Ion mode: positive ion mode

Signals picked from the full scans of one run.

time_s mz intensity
1029 496.480 4.2e1
1029 597.613 3.8e1
1029 613.528 3.6e1
1029 341.272 2.1e1
1030 419.317 5.3e1
1030 537.510 5.2e1
1030 684.621 4.9e1
1030 670.619 4.9e1
1030 701.405 4.3e1
1030 589.546 6.8e1
1030 574.531 6.5e1
1030 595.597 6.2e1
1030 681.478 5.2e1
1030 675.652 4.8e1
1030 385.293 3.5e1
1030 742.701 3.4e1
1030 731.502 3.3e1
1030 844.645 3.2e1
1030 545.478 3.0e1
1030 726.666 2.8e1
1030 556.468 2.6e1
1031 591.557 6.1e1
1031 575.517 5.7e1
1031 551.533 4.5e1
1031 570.468 4.2e1
1031 445.325 3.6e1
1031 511.493 2.9e1
1031 449.365 1.5e1
1032 682.636 4.8e1
1032 697.666 3.3e1
1032 598.492 2.9e1
1032 509.482 2.7e1
1032 686.648 5.5e1
1032 599.528 5.2e1
1032 748.709 4.0e1
1032 558.503 3.3e1
1032 313.234 3.0e1
1033 737.545 7.2e1
1033 524.513 5.8e1
1033 657.591 5.8e1
1033 586.522 5.6e1
1033 443.332 4.8e1
1033 570.581 4.0e1
1033 512.521 3.9e1
1033 702.404 2.7e1
1033 226.952 2.3e1
1033 563.531 6.6e1
1033 565.536 5.9e1
1033 560.512 5.7e1
1033 627.559 4.4e1
1033 506.469 3.4e1
1033 625.533 2.9e1
1033 466.407 2.7e1
1033 452.407 2.6e1
1034 567.564 5.7e1
1034 546.491 5.5e1
1034 589.538 5.5e1
1034 673.625 5.2e1
1034 601.532 5.2e1
1034 671.603 3.8e1
1034 385.291 3.7e1
1034 438.376 2.8e1
1034 677.652 5.9e1
1034 441.308 4.6e1
1034 532.480 3.9e1
1034 445.314 3.4e1
1034 423.336 1.9e1
1034 502.416 1.8e1
1034 304.979 1.6e1
1034 442.303 1.4e1
1035 536.512 6.9e1
1035 637.633 6.9e1
1035 548.520 6.5e1
1035 656.591 5.3e1
1035 734.726 4.0e1
1035 653.565 3.2e1
1035 579.554 6.5e1
1035 655.603 5.0e1
1035 401.294 4.2e1
1035 555.560 3.8e1
1035 521.471 3.3e1
1035 543.441 2.5e1
1036 652.663 7.1e1
1036 574.521 6.0e1
1036 714.653 5.5e1
1036 585.497 4.4e1
1036 701.658 4.0e1
1036 526.423 3.2e1
1036 684.206 2.6e1
1036 479.436 2.1e1
1036 603.555 7.1e1
1036 591.555 6.8e1
1036 658.615 6.7e1
1036 656.603 6.2e1
1036 684.637 5.0e1
1036 694.702 4.3e1
1036 508.483 4.0e1
1036 521.481 3.9e1
1036 445.314 3.4e1
1036 519.453 3.4e1
1036 556.574 3.3e1
1037 540.542 6.8e1
1037 631.590 6.6e1
1037 600.538 6.3e1
1037 675.637 5.3e1
1037 553.540 5.3e1
1037 487.370 4.4e1
1037 517.438 2.6e1
1037 673.634 5.8e1
1037 510.492 4.9e1
1037 710.682 4.7e1
1037 520.474 4.2e1
1037 102.128 3.9e1
1037 496.486 3.8e1
1037 740.689 3.6e1
1037 518.463 3.1e1
1037 440.363 2.1e1
1038 688.655 7.0e1
1038 704.675 6.9e1
1038 651.633 6.7e1
1038 679.647 6.6e1
1038 642.593 5.6e1
1038 730.689 4.7e1
1038 698.644 4.6e1
1038 419.318 4.0e1
1038 571.482 3.8e1
1038 273.168 2.8e1
1038 713.688 2.1e1
1038 491.428 2.0e1
1038 659.617 6.7e1
1038 585.510 5.2e1
1038 696.651 4.0e1
1038 494.466 3.4e1
1038 129.988 2.7e1
1038 747.747 2.4e1
1038 170.098 1.6e1
1039 589.535 6.6e1
1039 669.605 4.9e1
1039 748.671 2.8e1
1039 472.484 1.4e1
1039 629.556 5.1e1
1039 615.556 4.6e1
1039 712.659 4.3e1
1040 577.538 6.2e1
1040 684.624 6.0e1
1040 572.507 5.5e1
1040 522.495 5.4e1
1040 724.680 5.3e1
1040 401.284 4.6e1
1040 339.342 4.4e1
1040 697.618 4.3e1
1040 539.523 4.3e1
1040 738.698 4.0e1
1040 541.551 3.1e1
1040 473.349 2.4e1
1040 555.462 2.1e1
1040 112.088 1.5e1
1040 124.089 1.4e1
1040 777.737 1.4e1
1040 661.639 6.3e1
1040 628.570 5.8e1
1040 561.510 5.7e1
1040 702.677 5.1e1
1040 711.655 3.3e1
1040 575.397 2.0e1
1041 536.517 7.0e1
1041 534.498 5.5e1
1041 357.263 5.0e1
1041 546.492 4.3e1
1041 535.494 4.3e1
1041 735.701 3.8e1
1041 658.618 6.4e1
1041 558.497 3.9e1
1041 415.285 2.4e1
1041 513.522 2.0e1
1041 497.494 1.7e1
1042 510.498 5.6e1
1042 611.626 3.5e1
1042 313.234 2.7e1
1042 554.554 6.8e1
1042 673.626 5.6e1
1042 586.519 4.5e1
1042 556.574 3.6e1
1042 391.284 2.6e1
1042 393.309 2.3e1
1042 424.376 2.0e1
1042 470.464 1.4e1
1042 396.336 1.3e1
1043 581.573 6.3e1
1043 526.526 5.6e1
1043 693.648 5.2e1
1043 584.595 4.3e1
1043 640.562 4.1e1
1043 523.498 3.4e1
1043 595.582 6.5e1
1043 645.589 5.7e1
1043 553.545 5.2e1
1043 584.609 2.9e1
1043 406.328 2.5e1
1043 407.325 1.9e1
1043 380.335 1.9e1
1043 783.672 1.5e1
1043 485.371 1.3e1
1044 665.654 6.0e1
1044 599.527 4.7e1
1044 545.472 3.7e1
1044 478.436 1.9e1
1044 591.566 6.2e1
1044 671.615 4.9e1
1044 598.617 3.4e1
1044 473.363 2.2e1
1045 577.544 6.5e1
1045 694.673 6.1e1
1045 655.600 5.3e1
1045 557.462 3.4e1
1045 761.591 3.2e1
1045 507.459 2.8e1
1045 479.428 2.0e1
1045 136.021 1.5e1
1045 645.606 5.5e1
1045 508.473 3.9e1
1045 736.695 3.1e1
1045 496.487 3.1e1
1045 273.162 2.9e1
1045 543.472 2.4e1
1046 602.559 7.0e1
1046 651.635 6.3e1
1046 547.495 5.4e1
1046 765.528 4.2e1
1046 511.492 3.3e1
1046 597.495 2.6e1
1046 497.478 2.2e1
1046 440.359 2.2e1
1046 661.620 7.0e1
1046 684.632 4.9e1
1046 547.486 4.6e1
1046 712.652 4.2e1
1046 494.454 2.4e1
1047 609.592 6.9e1
1047 588.538 6.2e1
1047 670.620 5.7e1
1047 601.529 5.6e1
1047 641.585 5.1e1
1047 549.505 4.7e1
1047 519.464 3.2e1
1047 443.324 3.1e1
1047 542.446 2.0e1
1047 560.514 5.5e1
1047 689.666 4.7e1
1047 715.653 3.6e1
1047 752.522 2.3e1
1047 621.428 1.9e1
1048 385.299 3.6e1
1048 532.475 3.6e1
1048 763.519 2.6e1
1048 475.395 1.6e1
1048 533.359 1.4e1
1048 672.632 6.6e1
1048 675.650 5.8e1
1048 586.528 5.0e1
1048 509.475 3.1e1
1048 768.713 2.6e1
1048 429.317 2.4e1
1048 743.700 2.0e1
1048 470.472 1.7e1
1049 617.561 6.6e1
1049 716.676 5.2e1
1049 549.512 4.9e1
1049 572.495 4.8e1
1049 537.515 4.5e1
1049 683.610 4.3e1
1049 510.501 4.3e1
1049 700.640 6.2e1
1049 656.603 6.1e1
1049 535.488 4.7e1
1049 599.539 4.4e1
1049 479.432 2.3e1
1050 562.520 6.6e1
1050 589.539 5.9e1
1050 718.685 5.2e1
1050 495.461 2.4e1
1050 170.096 1.6e1
1050 577.385 1.4e1
1050 696.650 6.6e1
1050 536.511 6.4e1
1050 631.593 6.3e1
1050 182.190 6.3e1
1050 540.551 6.1e1
1050 643.582 5.9e1
1050 526.523 5.7e1
1050 357.256 4.8e1
1050 663.459 4.3e1
1050 521.477 3.9e1
1050 724.679 3.8e1
1050 112.088 1.2e1
1051 540.541 7.2e1
1051 691.662 5.9e1
1051 571.486 3.6e1
1051 748.722 3.4e1
1051 415.292 2.5e1
1051 406.326 2.5e1
1051 494.469 2.4e1
1051 786.713 2.4e1
1051 491.423 1.8e1
1051 527.414 1.4e1
1051 579.556 6.1e1
1051 685.630 4.2e1
1051 713.672 2.9e1
1051 677.475 2.8e1
1051 466.409 2.1e1
1052 750.516 6.4e1
1052 698.652 4.9e1
1052 683.623 4.4e1
1052 555.567 3.5e1
1052 511.484 2.4e1
1052 524.513 6.5e1
1052 553.538 5.8e1
1052 569.581 4.3e1
1052 507.475 2.3e1
1052 543.460 2.2e1
1053 690.668 7.2e1
1053 595.586 6.7e1
1053 673.642 5.4e1
1053 534.499 5.2e1
1053 671.605 4.8e1
1053 559.494 4.2e1
1053 547.495 4.0e1
1053 558.489 3.6e1
1053 527.515 2.5e1
1053 410.357 1.5e1
1053 661.627 7.1e1
1053 522.497 5.8e1
1053 617.571 5.6e1
1053 683.634 4.4e1
1053 751.513 4.3e1
1053 717.673 4.2e1
1053 546.504 3.5e1
1053 217.101 3.4e1
1053 611.522 2.9e1
1053 542.569 2.8e1
1053 484.483 2.4e1
1054 688.650 7.2e1
1054 704.673 6.5e1
1054 666.667 6.4e1
1054 357.265 4.6e1
1054 445.315 4.5e1
1054 627.553 3.1e1
1054 497.474 2.4e1
1054 355.275 1.9e1
1054 554.565 6.5e1
1054 385.292 3.2e1
1054 756.702 2.9e1
1054 505.444 2.9e1
1055 659.605 5.5e1
1055 561.516 4.4e1
1055 273.168 2.7e1
1055 313.235 2.5e1
1055 102.130 7.0e1
1055 565.537 6.8e1
1055 443.331 3.3e1
1055 143.154 3.0e1
1055 518.473 2.3e1
1056 719.696 3.8e1
1056 399.313 2.9e1
1056 502.421 1.4e1
1056 102.127 6.4e1
1056 679.675 4.8e1
1056 401.286 4.5e1
1056 744.701 3.6e1
1056 781.187 3.4e1
1056 750.736 3.3e1
1056 116.109 3.2e1
1056 761.716 3.1e1
1056 506.464 2.8e1
1056 598.517 2.8e1
1056 102.093 2.0e1
1057 141.139 6.3e1
1057 661.633 5.4e1
1057 710.664 5.1e1
1057 357.260 4.1e1
1057 778.723 2.2e1
1057 451.399 1.6e1
1057 265.960 5.9e1
1057 711.675 4.5e1
1057 116.105 2.5e1
1057 751.770 1.9e1
1058 575.518 5.7e1
1058 413.275 3.2e1
1058 566.889 1.9e1
1058 637.639 6.8e1
1058 158.964 5.2e1
1058 362.924 3.3e1
1058 304.975 2.6e1
1058 487.368 2.6e1
1059 716.674 6.5e1
1059 565.543 6.4e1
1059 672.617 5.7e1
1059 724.684 5.3e1
1059 736.699 4.4e1
1059 752.707 3.1e1
